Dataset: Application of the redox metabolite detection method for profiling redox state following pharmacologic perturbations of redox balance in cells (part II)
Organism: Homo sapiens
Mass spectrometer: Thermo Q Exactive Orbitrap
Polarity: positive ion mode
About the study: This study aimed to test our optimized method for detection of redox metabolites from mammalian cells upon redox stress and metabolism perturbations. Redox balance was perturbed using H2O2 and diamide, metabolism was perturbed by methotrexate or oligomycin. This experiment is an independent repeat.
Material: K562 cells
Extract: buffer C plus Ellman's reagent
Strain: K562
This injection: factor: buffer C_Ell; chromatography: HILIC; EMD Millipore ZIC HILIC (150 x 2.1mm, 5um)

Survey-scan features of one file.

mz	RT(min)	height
136.021	5.73	1.4e5
782.566	5.73	1.4e5
159.117	5.73	9.7e4
89.060	5.73	8.1e4
400.243	5.73	7.4e4
261.120	5.73	6.5e4
227.102	5.76	1.4e5
652.029	5.76	1.4e5
106.086	5.76	1.1e5
774.633	5.76	1.1e5
330.008	5.76	1.1e5
350.181	5.76	1.0e5
193.154	5.76	9.9e4
184.073	5.76	8.5e4
216.066	5.76	5.4e4
370.233	5.80	7.5e5
86.094	5.80	3.2e5
134.108	5.80	2.5e5
433.330	5.80	2.3e5
87.093	5.80	1.5e5
219.174	5.80	1.4e5
113.054	5.80	1.4e5
115.075	5.80	1.4e5
444.269	5.80	1.2e5
234.185	5.80	1.1e5
514.311	5.80	8.2e4
442.938	5.80	7.4e4
250.188	5.80	6.7e4
684.201	5.80	6.7e4
132.096	5.83	1.1e6
92.110	5.83	7.4e5
128.065	5.83	5.7e5
134.106	5.83	5.3e5
176.065	5.83	4.1e5
133.099	5.83	3.7e5
128.058	5.83	2.2e5
137.046	5.83	1.9e5
858.894	5.83	1.8e5
763.593	5.83	1.6e5
138.116	5.83	1.2e5
554.335	5.83	1.2e5
358.197	5.83	1.0e5
342.169	5.83	1.0e5
163.075	5.83	8.0e4
193.133	5.83	7.9e4
84.619	5.83	4.8e4
440.942	5.87	8.2e5
118.080	5.87	4.5e5
118.092	5.87	4.2e5
425.300	5.87	2.9e5
118.071	5.87	2.2e5
279.158	5.87	2.1e5
632.969	5.87	2.0e5
126.053	5.87	1.5e5
193.095	5.87	1.5e5
328.011	5.87	1.5e5
272.112	5.87	1.4e5
140.068	5.87	1.3e5
236.124	5.87	1.3e5
746.569	5.87	1.2e5
594.019	5.87	1.1e5
252.101	5.87	1.0e5
321.201	5.87	1.0e5
416.260	5.87	1.0e5
432.237	5.87	9.8e4
232.201	5.87	8.8e4
344.227	5.87	8.1e4
410.185	5.87	7.8e4
153.091	5.87	5.4e4
132.108	5.90	5.2e5
113.107	5.90	2.1e5
263.075	5.90	1.6e5
312.111	5.90	1.5e5
269.124	5.90	1.5e5
721.591	5.90	1.2e5
116.107	5.90	1.1e5
330.008	5.90	1.1e5
257.074	5.90	9.3e4
456.916	5.90	7.7e4
118.120	5.94	3.3e5
288.191	5.94	2.6e5
176.139	5.94	2.2e5
131.162	5.94	2.2e5
431.383	5.94	2.0e5
258.108	5.94	1.4e5
126.066	5.94	1.1e5
630.953	5.94	1.1e5
159.149	5.94	9.7e4
291.126	5.94	9.4e4
248.149	5.98	1.1e6
234.185	5.98	8.5e4
195.101	5.98	8.4e4
438.378	5.98	6.4e4
174.123	6.01	7.4e5
150.050	6.01	1.7e5
118.102	6.01	7.3e4
416.001	6.01	7.2e4
444.331	6.01	6.7e4
383.217	6.01	5.9e4
172.097	6.01	5.2e4
158.081	6.05	6.3e5
158.096	6.05	9.7e4
674.010	6.05	4.7e4
90.066	6.08	3.9e5
337.161	6.08	3.2e5
210.060	6.08	2.7e5
287.118	6.08	2.4e5
171.028	6.08	2.3e5
205.086	6.08	2.3e5
166.107	6.08	1.6e5
178.130	6.08	1.5e5
156.051	6.08	1.5e5
417.245	6.08	1.0e5
252.997	6.08	1.0e5
162.112	6.08	7.9e4
202.071	6.08	7.2e4
300.201	6.08	7.1e4
219.195	6.08	5.0e4
160.108	6.12	6.2e5
159.091	6.12	5.4e5
144.081	6.12	3.6e5
151.058	6.12	3.6e5
150.053	6.12	3.0e5
194.022	6.12	2.1e5
215.130	6.12	1.8e5
420.223	6.12	1.4e5
105.037	6.12	1.1e5
130.065	6.12	1.1e5
852.177	6.12	1.0e5
146.045	6.12	9.7e4
645.032	6.12	9.4e4
150.112	6.12	7.9e4
373.143	6.12	7.3e4
134.031	6.12	7.1e4
203.081	6.12	6.9e4
214.099	6.12	5.6e4
112.039	6.12	5.4e4
200.184	6.12	5.2e4
174.127	6.12	5.0e4
409.186	6.16	7.5e5
146.060	6.16	7.0e5
243.052	6.16	4.6e5
150.052	6.16	3.6e5
150.065	6.16	2.7e5
249.060	6.16	2.5e5
87.026	6.16	1.7e5
170.060	6.16	1.6e5
151.055	6.16	1.5e5
238.116	6.16	1.5e5
654.951	6.16	1.2e5
206.094	6.16	1.2e5
244.128	6.16	1.0e5
482.404	6.16	8.7e4
143.073	6.16	8.2e4
172.060	6.16	7.2e4
150.010	6.16	7.0e4
150.107	6.16	7.0e4
117.057	6.16	6.7e4
168.076	6.19	8.0e5
156.076	6.19	4.1e5
118.065	6.19	3.1e5
205.087	6.19	2.4e5
132.081	6.19	2.2e5
299.118	6.19	2.0e5
188.062	6.19	1.8e5
155.068	6.19	1.7e5
205.089	6.19	1.6e5
198.104	6.19	1.6e5
109.063	6.19	1.5e5
388.189	6.19	1.4e5
509.217	6.19	1.2e5
372.065	6.19	1.1e5
294.053	6.19	1.1e5
179.106	6.19	1.1e5
255.008	6.19	1.0e5
448.990	6.19	9.9e4
298.096	6.19	9.7e4
195.101	6.19	7.6e4
185.165	6.19	7.2e4
399.346	6.19	5.7e4
174.998	6.23	2.7e5
158.068	6.23	1.9e5
464.372	6.23	1.4e5
208.118	6.23	1.3e5
162.997	6.23	1.2e5
119.085	6.23	1.2e5
451.006	6.23	1.1e5
214.126	6.23	1.1e5
234.982	6.23	9.0e4
325.143	6.23	8.7e4
620.435	6.23	8.1e4
561.302	6.23	8.0e4
144.987	6.23	7.5e4
189.067	6.23	6.9e4
300.201	6.23	6.9e4
181.028	6.23	6.5e4
156.987	6.23	6.5e4
814.629	6.23	6.3e4
215.139	6.23	6.1e4
74.060	6.23	5.8e4
